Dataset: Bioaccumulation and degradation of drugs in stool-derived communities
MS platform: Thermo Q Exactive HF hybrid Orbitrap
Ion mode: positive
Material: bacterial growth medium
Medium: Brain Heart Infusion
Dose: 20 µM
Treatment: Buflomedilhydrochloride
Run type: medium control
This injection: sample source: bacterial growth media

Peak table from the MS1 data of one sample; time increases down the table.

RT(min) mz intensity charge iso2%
0.42 138.0914 3.2e6 - -
0.42 224.0116 2.4e6 - -
0.42 151.0753 2.4e6 - -
0.42 170.1175 1.7e6 - -
0.42 184.1331 1.5e6 - -
0.42 226.0120 1.3e6 - -
0.42 195.1492 1.3e6 - -
0.42 242.2841 1.1e6 - -
0.42 166.1227 1.1e6 - -
0.42 218.1175 1.1e6 - -
0.42 267.1704 1.0e6 - -
0.42 336.2014 1.0e6 - -
0.42 112.0181 9.6e5 - -
0.42 194.1175 9.2e5 - -
0.42 215.1178 8.9e5 - -
0.42 115.0755 8.8e5 - -
0.42 174.0913 7.8e5 - -
0.42 315.1909 7.7e5 - -
0.42 208.0967 7.7e5 - -
0.42 221.1285 7.6e5 - -
0.42 301.1755 6.7e5 - -
0.42 206.0810 6.6e5 - -
0.42 183.1015 6.3e5 - -
0.42 243.1491 6.3e5 - -
0.42 148.0757 5.9e5 - -
0.42 169.0858 5.8e5 - -
0.42 240.1231 5.7e5 - -
0.42 101.0600 5.7e5 - -
0.42 200.1069 5.5e5 - -
0.42 99.0443 5.0e5 - -
0.42 183.0318 5.0e5 - -
0.42 128.1071 4.6e5 - -
0.42 141.0909 4.5e5 - -
0.42 179.0815 4.4e5 - -
0.42 162.0913 4.3e5 - -
0.42 200.0918 4.3e5 - -
0.42 246.1125 4.2e5 - -
0.42 142.1227 4.0e5 - -
0.42 233.1286 3.9e5 - -
0.43 111.0204 4.0e6 - -
0.43 227.1753 4.0e6 - -
0.43 231.1124 3.8e6 - -
0.43 77.0454 3.5e6 - -
0.43 181.1334 3.5e6 - -
0.43 89.5070 3.5e6 - -
0.43 326.9200 3.3e6 - -
0.43 207.1855 3.3e6 - -
0.43 213.1596 3.2e6 - -
0.43 430.2005 3.2e6 - -
0.43 210.1125 3.0e6 - -
0.43 116.1435 2.7e6 - -
0.43 181.9882 2.6e6 - -
0.43 359.8186 2.5e6 - -
0.43 140.1070 2.5e6 - -
0.43 237.1121 2.4e6 - -
0.43 354.1111 2.4e6 - -
0.43 77.0468 2.3e6 - -
0.43 433.8188 2.3e6 - -
0.43 110.5220 2.2e6 - -
0.43 368.1265 2.1e6 - -
0.43 422.3473 2.1e6 - -
0.43 393.1218 2.0e6 - -
0.43 207.1128 2.0e6 - -
0.43 193.1335 2.0e6 - -
0.43 179.1542 1.9e6 - -
0.43 274.2740 1.8e6 - -
0.43 356.2543 1.8e6 - -
0.43 453.3069 1.7e6 - -
0.43 179.1179 1.7e6 - -
0.43 95.0607 1.7e6 - -
0.43 256.1591 1.7e6 - -
0.43 285.8934 1.6e6 - -
0.43 178.0862 1.6e6 - -
0.43 241.1696 1.5e6 - -
0.43 168.1019 1.5e6 - -
0.43 166.0974 1.4e6 - -
0.43 120.0445 1.4e6 - -
0.43 97.0651 1.4e6 - -
0.43 418.2331 1.4e6 - -
0.43 209.1285 1.4e6 - -
0.43 97.5146 1.4e6 - -
0.43 227.1542 1.4e6 - -
0.43 135.1016 1.4e6 - -
0.43 261.1596 1.3e6 - -
0.43 327.9183 1.3e6 - -
0.43 230.1175 1.3e6 - -
0.43 102.0552 1.3e6 - -
0.43 102.0916 1.3e6 - -
0.43 342.1810 1.3e6 1 -
0.43 241.0968 1.3e6 - -
0.43 182.1175 1.3e6 - -
0.43 301.2120 1.2e6 - -
0.43 196.0969 1.2e6 - -
0.43 405.8241 1.2e6 - -
0.43 140.0706 1.2e6 - -
0.43 350.1002 1.2e6 - -
0.43 246.8621 1.1e6 - -
0.43 311.0689 1.1e6 - -
0.43 130.1591 1.1e6 - -
0.43 219.1128 1.1e6 - -
0.43 505.7491 1.1e6 - -
0.43 196.1332 1.1e6 - -
0.43 253.1544 1.1e6 - -
0.43 219.1743 1.0e6 - -
0.43 136.0757 9.9e5 - -
0.43 169.9772 9.7e5 - -
0.43 122.0716 9.7e5 - -
0.43 183.1491 9.2e5 - -
0.43 173.0921 9.0e5 - -
0.43 193.0972 9.0e5 - -
0.43 182.9755 9.0e5 - -
0.43 290.1598 9.0e5 - -
0.43 407.8244 8.7e5 - -
0.43 223.1440 8.7e5 - -
0.43 303.9040 8.3e5 - -
0.43 278.1595 8.2e5 - -
0.43 324.2014 8.1e5 - -
0.43 191.1179 8.1e5 - -
0.43 305.2181 8.0e5 - -
0.43 340.1657 8.0e5 - -
0.43 247.1439 8.0e5 - -
0.43 122.0602 7.9e5 - -
0.43 307.8999 7.4e5 - -
0.43 224.1281 7.3e5 - -
0.43 190.0862 7.2e5 - -
0.43 271.2018 7.0e5 - -
0.43 384.2127 6.9e5 - -
0.43 201.1022 6.8e5 - -
0.43 387.3103 6.6e5 - -
0.43 237.1597 6.3e5 - -
0.43 169.1335 6.2e5 - -
0.43 252.1706 6.0e5 - -
0.43 257.1284 5.8e5 - -
0.43 214.1073 5.7e5 - -
0.43 175.0865 5.7e5 - -
0.43 250.1550 5.6e5 - -
0.43 208.1331 5.6e5 - -
0.43 242.1385 5.4e5 - -
0.43 95.0859 5.4e5 - -
0.43 235.1078 5.3e5 - -
0.43 194.0811 5.1e5 - -
0.43 291.8845 4.6e5 - -
0.43 203.1178 4.5e5 - -
0.43 234.1124 4.4e5 - -
0.43 90.5074 4.4e5 - -
0.43 253.1912 4.3e5 - -
0.43 343.0578 4.3e5 - -
0.43 196.0479 4.3e5 - -
0.43 154.1227 4.3e5 - -
0.43 185.9832 4.2e5 - -
0.43 177.1022 4.1e5 - -
0.43 283.1651 4.0e5 - -
0.43 204.1020 3.9e5 - -
0.43 234.1601 3.6e5 - -
0.43 220.0967 3.2e5 - -
0.44 532.0097 1.0e6 - -
0.44 83.0607 1.0e6 - -
0.44 120.0809 9.6e5 - -
0.44 65.0061 7.8e5 - -
0.44 332.9109 7.7e5 - -
0.44 88.0761 7.2e5 - -
0.44 427.1061 6.7e5 - -
0.44 212.1413 6.4e5 - -
0.44 160.0968 6.4e5 - -
0.44 170.0811 6.0e5 - -
0.44 148.0604 5.5e5 - -
0.44 161.0709 4.0e5 - -
0.44 189.1022 3.9e5 - -
0.44 335.1596 3.4e5 - -
0.44 183.1128 3.6e6 - -
0.44 386.0798 3.2e6 - -
0.44 370.0518 2.1e6 - -
0.44 158.0812 1.2e6 - -
0.44 379.1062 1.0e6 - -
0.44 186.1125 8.8e5 - -
0.44 146.0812 8.6e5 - -
0.44 61.2814 7.2e5 - -
0.44 127.0868 6.8e5 - -
0.44 384.0639 5.3e5 - -
0.44 61.2824 4.2e5 - -
0.44 91.0216 4.0e5 - -
0.44 238.1549 3.7e5 - -
0.44 174.0761 3.6e5 - -
0.44 107.0329 3.5e5 - -
0.45 284.1393 4.3e6 - -
0.45 160.0757 6.7e5 - -
0.45 326.0467 6.6e5 - -
0.45 126.0551 5.1e5 - -
0.45 306.1213 5.0e5 - -
0.45 119.0605 3.8e5 - -
0.45 210.0583 3.8e5 - -
0.45 130.0654 3.8e5 - -
0.45 209.0921 3.8e5 - -
0.45 270.1237 3.5e5 - -
0.45 515.9818 3.0e5 - -
0.46 108.0810 1.8e6 - -
0.46 133.0761 1.3e6 - -
0.46 90.0553 1.2e6 - -
0.46 300.1706 9.7e5 - -
0.46 192.1131 8.9e5 - -
